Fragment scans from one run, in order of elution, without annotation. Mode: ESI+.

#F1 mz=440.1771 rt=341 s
81.069:72 106.065:43 142.944:45 167.110:41 175.142:38 177.164:43 265.109:49 277.215:52 278.155:44 295.816:55 297.200:48 317.180:188 318.176:49 335.139:69 335.189:999 336.189:199 338.193:44 353.199:851 354.201:102 365.239:56 381.232:45 391.123:39 405.243:48 417.167:115 421.257:68 435.168:55 437.787:41 438.312:70

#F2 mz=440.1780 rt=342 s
95.086:43 156.089:33 159.114:43 213.119:39 267.125:35 317.176:115 318.183:49 323.257:41 325.214:31 335.113:37 335.188:999 336.195:107 344.694:51 353.200:592 354.204:236 371.206:70 385.245:41 387.114:40 387.253:37 389.224:42 405.265:45 417.167:75 419.280:30 421.252:78 435.177:33 436.179:35 438.199:43 438.230:49

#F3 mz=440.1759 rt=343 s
133.102:47 135.079:50 169.098:41 192.086:42 201.126:41 209.143:44 213.081:41 215.187:46 234.186:42 258.185:42 272.182:46 289.179:48 297.227:44 302.207:52 317.179:108 333.174:57 335.187:999 336.184:87 336.271:50 353.200:429 354.202:107 362.228:63 371.217:45 380.245:46 405.268:46 418.168:45 438.235:58 438.311:67

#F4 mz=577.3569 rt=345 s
86.095:11 221.154:13 222.041:11 233.179:12 283.167:14 307.227:13 313.193:14 397.391:15 425.294:17 447.236:19 448.296:12 454.294:13 459.919:11 461.324:15 503.335:13 505.266:15 505.336:350 506.282:14 506.339:50 507.349:15 556.335:12 556.371:11 557.375:11 566.292:16 574.336:12 574.417:32 575.318:19 577.356:999

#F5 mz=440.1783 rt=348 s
79.020:33 133.087:34 149.092:47 177.122:43 194.096:33 221.143:33 257.108:33 261.174:37 265.113:47 277.219:42 315.166:60 317.180:326 318.185:55 326.184:46 328.120:33 335.188:999 336.188:166 353.199:596 354.200:172 357.192:36 371.202:66 371.243:47 373.199:57 378.230:39 385.273:81 437.360:37 438.178:35 438.364:38

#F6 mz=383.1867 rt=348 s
81.062:42 133.099:68 149.096:42 161.136:46 163.142:39 169.075:43 179.173:49 217.170:60 225.182:42 227.179:46 231.148:42 244.213:42 247.175:50 269.191:39 283.224:42 298.190:46 301.211:999 302.215:138 319.228:143 320.240:75 335.210:39 345.244:41 346.262:49 347.239:51 351.224:99 363.265:41 381.256:54 381.320:66

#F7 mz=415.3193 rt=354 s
119.086:158 123.116:75 135.117:98 145.101:97 147.117:92 149.136:72 159.115:59 161.132:93 175.148:103 199.149:119 207.137:96 209.152:65 213.159:149 215.180:72 228.179:66 255.208:59 287.203:83 289.211:84 357.278:443 358.281:81 359.281:56 379.304:92 397.309:999 398.317:185 399.318:105 413.246:68 413.309:90 415.322:538

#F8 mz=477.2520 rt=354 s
109.098:58 175.118:36 201.113:42 317.190:41 335.191:90 353.139:42 353.201:146 367.310:37 377.169:38 377.231:52 395.224:143 413.238:220 414.243:44 419.349:33 431.241:292 432.247:83 433.259:39 449.185:42 449.255:999 450.266:164 451.256:42 459.305:52 461.308:35 467.264:34 474.334:44 474.383:57 475.272:47 477.248:123

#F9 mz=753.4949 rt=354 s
121.101:38 131.081:35 135.115:70 161.134:61 162.134:38 187.154:31 189.162:38 201.164:31 221.154:42 279.230:293 280.234:56 281.238:31 302.211:35 321.256:55 339.267:30 357.279:999 358.280:290 373.274:52 375.304:37

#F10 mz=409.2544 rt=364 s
131.085:47 160.085:39 169.096:36 190.844:47 211.114:38 217.203:38 219.068:36 223.148:37 229.159:46 247.166:70 249.181:36 258.179:41 269.142:41 271.228:39 283.169:38 323.201:37 339.218:68 353.253:48 355.259:85 356.273:65 378.757:39 380.162:41 389.249:58 391.238:69 393.215:37 407.190:89 407.242:65 409.257:999

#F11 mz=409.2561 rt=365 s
125.093:47 126.022:34 135.118:34 141.075:33 143.111:34 145.104:41 149.096:41 187.111:53 205.119:33 209.136:33 242.126:33 261.142:33 271.227:124 297.684:33 335.991:37 337.253:41 344.153:43 345.287:33 355.265:80 364.261:36 369.285:49 371.262:59 373.029:43 379.134:36 391.215:40 407.248:151 407.276:94 409.256:999

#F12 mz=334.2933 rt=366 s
125.073:57 133.088:55 156.064:52 163.031:50 173.094:63 212.233:52 226.217:50 250.999:68 271.147:65 271.239:48 275.149:50 280.240:47 280.277:52 283.121:68 292.166:67 295.111:53 298.290:60 299.263:53 299.886:48 304.014:60 313.174:128 316.280:187 318.200:47 319.235:65 319.291:58 327.147:53 329.250:72 334.291:999

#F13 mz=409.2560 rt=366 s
83.087:41 87.882:38 99.087:59 133.101:35 136.060:45 139.118:35 144.047:35 164.020:55 173.137:57 201.125:44 216.989:41 217.160:38 233.158:48 254.074:44 258.141:50 266.140:41 327.232:81 355.272:37 356.068:41 367.097:45 373.227:45 373.301:46 377.231:37 389.269:49 391.284:48 407.225:100 407.285:91 409.252:999

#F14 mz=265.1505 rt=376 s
83.086:559 91.056:333 113.965:322 114.947:290 122.074:301 147.078:279 150.042:387 180.010:333 186.989:387 187.019:322 194.093:290 203.027:376 207.049:279 214.097:344 215.088:430 216.106:279 223.107:376 224.124:677 226.121:322 228.104:344 235.120:580 237.100:430 238.048:354 242.127:580 244.122:569 254.146:999 255.130:408 263.143:301

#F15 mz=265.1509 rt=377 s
113.963:376 131.959:363 131.976:324 157.099:519 161.137:467 162.135:532 165.097:441 188.999:376 189.070:389 195.066:389 196.091:324 201.033:350 205.119:428 213.093:363 214.119:324 217.012:363 224.118:856 225.131:350 233.129:363 233.213:428 234.141:688 241.150:415 241.982:480 244.121:960 245.077:350 245.139:999 247.123:337 250.094:532

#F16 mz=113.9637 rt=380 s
89.950:54 113.964:999

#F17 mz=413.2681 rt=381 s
84.094:47 101.050:58 119.083:156 135.079:37 149.136:42 162.126:37 173.122:47 207.180:44 219.154:46 255.206:41 271.204:64 273.225:43 288.197:38 333.215:59 337.205:50 357.235:50 359.237:39 364.755:46 369.368:54 388.246:43 397.306:71 401.788:41 402.221:42 402.763:38 410.762:39 411.186:46 411.251:999 413.266:698

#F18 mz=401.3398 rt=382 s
95.087:187 119.087:142 123.076:155 147.113:200 161.135:145 173.127:106 189.092:132 208.137:116 248.141:122 274.221:106 301.169:135 317.688:106 345.187:122 349.232:142 358.274:126 364.259:126 365.321:277 366.321:174 367.299:126 381.230:161 383.290:177 383.331:999 384.333:367 399.164:155 399.210:174 399.351:103 399.697:119 401.344:512

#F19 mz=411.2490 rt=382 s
118.916:59 119.084:143 135.120:101 136.008:59 136.066:59 175.143:81 182.107:53 187.112:59 213.126:59 217.109:66 261.182:101 271.166:57 273.181:77 279.225:88 285.223:55 292.126:62 309.168:57 318.082:53 322.183:66 322.281:66 328.247:66 329.240:68 358.146:57 375.201:59 390.259:73 409.195:121 409.257:163 411.252:999

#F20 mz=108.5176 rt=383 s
78.000:999 87.004:886 96.013:999 98.949:528 105.029:584

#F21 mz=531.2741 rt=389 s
119.085:999 120.089:92 133.064:121 135.080:32 263.126:165 307.117:39 397.201:92 411.179:38 531.274:359

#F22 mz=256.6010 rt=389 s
81.031:142 89.108:142 97.102:130 119.089:134 134.075:122 135.079:999 136.083:187 149.053:219 157.042:146 165.128:276 169.049:122 170.079:138 174.086:130 177.088:130 178.059:227 185.006:122 192.915:122 206.115:118 215.121:171 224.121:402 225.127:134 226.020:130 231.121:175 233.130:959 235.072:162 236.083:183 245.092:536 255.091:150

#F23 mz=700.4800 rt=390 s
119.083:40 184.072:83 238.251:108 250.251:50 268.263:999 269.266:223 279.226:33 286.273:665 287.274:97 295.223:40 415.211:30 437.198:45 700.480:199

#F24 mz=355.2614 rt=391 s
93.068:110 105.998:101 108.092:107 109.102:95 113.076:132 131.085:156 135.114:107 145.097:98 147.112:178 159.115:169 173.132:113 185.135:92 199.145:202 265.195:95 265.241:126 267.917:107 295.240:227 297.110:95 301.218:107 303.230:113 311.224:95 313.221:101 335.213:92 337.214:144 337.244:193 353.159:175 353.298:92 355.259:999

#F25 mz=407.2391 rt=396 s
126.020:30 129.056:27 130.067:27 133.058:27 157.038:30 157.124:28 159.115:25 199.114:28 209.126:28 213.123:25 249.250:30 257.182:25 263.201:43 288.844:26 292.203:27 295.037:26 325.258:34 327.226:48 345.241:37 353.243:54 367.143:27 371.257:117 386.729:25 389.284:49 390.269:31 402.215:38 405.261:57 407.238:999

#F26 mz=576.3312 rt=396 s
102.029:32 123.119:43 189.034:51 241.025:62 242.034:44 250.249:32 252.266:217 259.035:165 260.039:40 264.191:34 264.266:719 265.270:130 282.222:33 282.277:182 283.279:50 303.225:39 338.248:52 512.301:35 528.311:176 540.302:66 558.320:999 559.327:290 560.324:62 561.318:37 573.331:73 573.402:40 574.350:66 576.328:222

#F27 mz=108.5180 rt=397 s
77.999:49 84.517:115 87.004:386 96.011:205 97.515:136 98.512:999

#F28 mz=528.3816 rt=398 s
141.918:45 142.026:999 147.112:53 175.148:72 189.111:46 191.105:48 203.133:54 211.079:48 216.137:64 238.101:57 259.078:61 273.175:88 281.145:75 291.199:96 315.172:57 408.739:48 468.501:57 471.352:46 472.335:57 475.291:51 480.898:65 481.786:48 491.315:70 507.118:59 509.433:65 525.345:69 525.374:97 528.376:113

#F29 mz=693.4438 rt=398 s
86.100:40 121.105:16 122.059:19 139.113:16 214.166:16 261.189:20 277.213:24 318.303:48 336.231:18 383.275:68 407.063:20 462.197:17 532.680:19 571.670:17 574.371:17 578.434:18 582.336:18 615.480:17 621.422:242 622.424:116 655.443:25 679.353:17 690.423:33 690.477:34 691.284:26 691.399:43 691.440:22 693.441:999

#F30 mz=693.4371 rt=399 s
132.074:18 209.148:17 234.097:21 277.212:21 282.269:25 307.271:27 318.303:63 319.296:19 340.283:19 351.202:19 361.292:18 365.142:19 381.245:21 445.162:20 479.348:17 511.051:16 518.331:18 555.459:19 605.763:17 613.359:18 621.419:347 622.422:97 623.421:26 689.390:20 690.499:19 691.392:29 691.432:38 693.438:999

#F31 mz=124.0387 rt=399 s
79.982:59 124.039:999

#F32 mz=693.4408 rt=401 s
104.096:18 156.078:14 191.182:20 197.098:15 280.233:15 297.177:15 300.078:14 313.267:19 315.189:23 334.126:14 348.269:18 382.257:25 383.278:64 384.293:16 433.162:17 469.313:18 486.375:14 493.234:16 513.163:15 530.139:14 542.587:15 621.419:329 622.293:14 622.426:107 690.369:37 690.435:20 691.404:23 693.440:999

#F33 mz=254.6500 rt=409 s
142.055:173 156.082:154 159.031:132 164.122:164 165.094:154 169.094:141 170.079:295 171.036:136 173.134:223 175.095:154 177.087:286 189.164:363 191.103:236 203.057:445 205.955:154 207.126:136 221.082:213 223.077:186 224.126:272 225.127:972 232.958:145 233.127:999 234.131:227 235.202:195 239.098:182 242.145:241 245.133:200 247.098:232

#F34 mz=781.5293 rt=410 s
96.089:31 135.080:42 137.133:78 145.101:34 237.186:36 243.208:42 261.219:34 305.242:39 307.263:999 308.234:34 308.266:238 339.277:57 357.278:145

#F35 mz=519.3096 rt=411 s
184.005:53 184.071:100 202.018:107 247.240:40 252.268:193 264.267:844 265.271:200 282.281:95 283.289:42 332.250:42 335.186:44 353.199:65 363.211:72 364.224:64 381.234:166 382.229:93 453.277:56 471.290:250 472.295:42 483.286:56 483.325:44 498.499:51 501.298:999 502.261:52 502.303:303 503.291:87 516.346:50 517.317:161

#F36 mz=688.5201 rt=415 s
252.269:56 264.268:82 282.278:999 283.282:269 300.289:905 301.292:176

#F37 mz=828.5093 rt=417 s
142.027:36 268.263:31 282.280:86 299.256:356 300.261:90 300.293:64 307.262:245 308.264:77 329.246:31 379.223:34 422.271:68 440.276:999 441.281:277 442.285:73

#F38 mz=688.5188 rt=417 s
252.271:47 264.268:45 282.278:999 283.282:183 300.289:712 301.294:96

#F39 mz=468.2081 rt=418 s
173.020:52 193.102:56 247.093:58 257.152:68 273.111:52 293.037:52 299.259:56 307.258:79 311.258:160 317.182:149 325.996:63 333.176:49 335.187:338 353.201:301 354.208:63 363.217:99 373.098:51 381.232:999 382.236:182 386.275:49 399.244:209 400.254:114 445.189:432 446.191:142 463.204:457 464.210:66 466.253:51 466.293:132

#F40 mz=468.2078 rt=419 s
76.075:153 173.131:102 183.067:72 227.093:75 278.212:86 299.257:157 307.264:153 311.258:457 313.270:74 335.188:190 336.191:189 353.200:278 363.219:320 381.229:999 382.220:74 383.243:78 391.149:78 399.242:342 400.253:137 427.191:145 431.262:72 445.191:642 446.196:248 448.290:126 463.201:871 464.211:155 465.326:91 466.289:687

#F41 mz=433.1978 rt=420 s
123.080:32 126.942:41 131.087:56 145.015:39 161.128:33 175.209:31 193.120:46 197.133:37 217.148:29 229.078:29 241.137:28 246.982:48 247.108:32 281.147:31 285.226:35 298.238:28 307.263:37 323.193:108 345.238:39 360.050:30 367.242:30 369.234:219 370.223:45 387.244:73 415.249:31 415.319:56 431.313:30 433.198:999

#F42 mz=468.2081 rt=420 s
122.100:91 173.064:85 203.074:78 249.170:78 253.104:80 299.253:133 307.261:87 311.258:347 312.256:110 317.174:230 318.187:82 335.185:324 336.195:209 337.203:89 353.200:317 354.203:94 355.216:78 363.220:255 381.230:713 382.236:310 399.244:152 415.309:101 431.312:80 445.194:598 446.192:148 463.200:608 464.212:133 466.291:999

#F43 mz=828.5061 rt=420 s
123.114:40 177.032:40 181.099:37 201.092:36 216.061:76 268.263:37 269.261:51 299.092:40 299.257:510 307.259:101 308.263:53 329.247:45 335.211:46 363.219:41 379.192:41 380.214:41 381.228:68 422.270:115 433.202:48 440.274:999 441.280:397 447.267:46 448.401:38 463.211:94 481.206:52 666.302:39 714.955:38 826.507:37

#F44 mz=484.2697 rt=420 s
88.042:91 106.051:189 147.083:58 184.072:99 209.152:64 279.230:396 280.240:86 284.255:135 299.205:52 299.258:999 300.263:321 303.251:55 305.241:57 311.260:64 312.254:149 313.250:62 313.273:117 330.250:52 379.222:320 381.231:85 397.203:139 397.239:55 403.352:59 405.226:77 466.250:367 482.263:74 482.330:211 484.270:218

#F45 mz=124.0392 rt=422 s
97.919:38 124.039:999

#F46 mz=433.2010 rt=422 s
81.071:44 133.104:67 136.084:38 141.068:40 235.096:55 252.204:53 261.184:57 263.195:49 295.227:50 300.685:48 307.258:67 323.200:118 324.193:48 345.236:74 369.236:176 369.278:44 370.192:39 385.193:53 387.201:40 401.283:43 405.358:46 415.277:48 415.316:50 421.740:41 430.337:48 431.247:83 431.280:140 433.200:999

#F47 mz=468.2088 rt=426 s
131.085:75 167.111:84 219.141:60 237.145:84 257.980:65 293.209:63 299.257:260 317.178:97 319.189:167 325.271:403 335.188:237 345.277:67 353.199:164 363.190:91 363.222:97 363.843:63 381.232:362 382.235:203 399.243:258 427.182:167 445.191:999 446.200:154 447.197:63 447.353:86 448.321:109 451.309:94 463.204:75 466.361:63

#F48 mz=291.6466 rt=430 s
77.056:190 86.098:217 97.064:185 104.108:358 112.993:261 117.001:157 125.001:266 137.133:152 145.096:174 166.060:152 181.005:152 184.073:939 186.046:212 189.044:157 193.066:163 212.072:206 216.976:223 240.100:999 241.107:152 247.202:147 250.080:163 250.120:223 259.108:195 262.120:244 263.094:163 270.162:157 273.188:174 283.155:250

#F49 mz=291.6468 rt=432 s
81.073:403 95.050:365 106.047:538 130.067:461 136.924:557 147.077:461 147.119:461 184.071:845 192.954:346 193.084:711 197.060:538 201.118:500 205.130:346 215.844:787 219.956:500 237.084:403 240.098:615 247.079:346 248.049:442 253.050:538 257.214:461 261.233:557 265.701:423 270.127:557 273.219:461 274.155:999 277.208:518 283.074:423

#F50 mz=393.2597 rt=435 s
133.099:33 245.225:46 309.273:69 371.267:42 391.243:999 393.259:824

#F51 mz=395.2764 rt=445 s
85.030:53 137.137:38 279.020:32 296.291:59 314.709:38 329.198:34 343.084:43 393.259:999 395.275:738

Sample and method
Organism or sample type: Mus musculus
Mass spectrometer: maXis
Time: 6 months
Health: obese only
Extract: ethanol-water (9:1)
Antibiotics: none
Strain: C57Bl/6
Material: feces
Treatment: high-fat diet
Method: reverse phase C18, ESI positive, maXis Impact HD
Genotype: wild type
Study: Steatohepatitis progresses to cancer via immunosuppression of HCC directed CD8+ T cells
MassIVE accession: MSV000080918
